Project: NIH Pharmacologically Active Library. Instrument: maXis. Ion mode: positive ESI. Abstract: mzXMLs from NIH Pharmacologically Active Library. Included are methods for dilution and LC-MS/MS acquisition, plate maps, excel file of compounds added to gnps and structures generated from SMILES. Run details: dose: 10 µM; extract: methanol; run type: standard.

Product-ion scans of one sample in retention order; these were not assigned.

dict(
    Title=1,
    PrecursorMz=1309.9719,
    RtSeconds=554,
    ms2={
    216.9212: 10,
    252.8817: 11,
    477.9851: 11,
    498.5670: 10,
    537.3940: 100,
    538.3901: 40,
    539.3808: 23,
    724.6043: 10,
    752.7269: 10,
    946.2920: 12
}
)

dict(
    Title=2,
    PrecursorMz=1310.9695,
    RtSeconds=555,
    ms2={
    226.9396: 10,
    263.1277: 9,
    429.1620: 9,
    537.3904: 100,
    538.4006: 34,
    539.3923: 18,
    714.8062: 10,
    861.2938: 9,
    956.5753: 9,
    1261.4386: 10
}
)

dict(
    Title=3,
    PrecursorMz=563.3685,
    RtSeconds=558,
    ms2={
    105.0384: 45,
    123.1152: 54,
    140.9130: 54,
    216.9532: 45,
    306.3303: 48,
    386.8811: 58,
    427.8309: 49,
    428.8567: 45,
    471.3804: 48,
    563.3688: 100
}
)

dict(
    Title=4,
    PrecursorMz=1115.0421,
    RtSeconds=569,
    ms2={
    70.0403: 10,
    147.8312: 10,
    192.0181: 15,
    193.9148: 10,
    194.0342: 100,
    196.0315: 32,
    499.5316: 8,
    848.1311: 11,
    886.5229: 12,
    1016.1274: 8
}
)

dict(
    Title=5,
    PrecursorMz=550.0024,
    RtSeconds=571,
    ms2={
    115.9579: 100,
    115.9887: 22,
    117.9549: 37,
    166.0233: 23,
    224.9558: 39,
    251.8412: 22,
    338.9315: 24,
    363.8735: 24,
    396.8332: 23,
    426.2884: 25
}
)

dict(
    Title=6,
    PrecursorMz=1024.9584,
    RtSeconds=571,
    ms2={
    408.7567: 23,
    452.9182: 29,
    743.1296: 37,
    845.0729: 24,
    941.9305: 30,
    1001.9001: 49,
    1001.9514: 100,
    1003.9411: 43,
    1005.0035: 30,
    1011.9454: 26
}
)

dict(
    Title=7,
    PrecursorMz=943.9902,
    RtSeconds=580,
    ms2={
    332.7306: 28,
    351.8289: 25,
    461.8781: 33,
    715.6458: 25,
    760.0825: 31,
    843.4874: 33,
    857.3945: 35,
    922.0132: 26,
    924.0136: 29,
    943.9877: 100
}
)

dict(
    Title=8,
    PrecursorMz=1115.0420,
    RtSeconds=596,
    ms2={
    163.9896: 28,
    194.0336: 100,
    197.0200: 19,
    222.0099: 22,
    288.9330: 28,
    535.7941: 27,
    754.0749: 20,
    918.4801: 21,
    962.5726: 19,
    978.7635: 20
}
)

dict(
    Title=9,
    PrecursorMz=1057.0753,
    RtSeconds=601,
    ms2={
    136.0716: 100,
    140.0682: 29,
    248.0868: 30,
    431.9406: 23,
    513.7455: 24,
    641.2733: 33,
    753.9598: 31,
    943.9753: 51,
    944.9373: 25,
    945.0291: 40
}
)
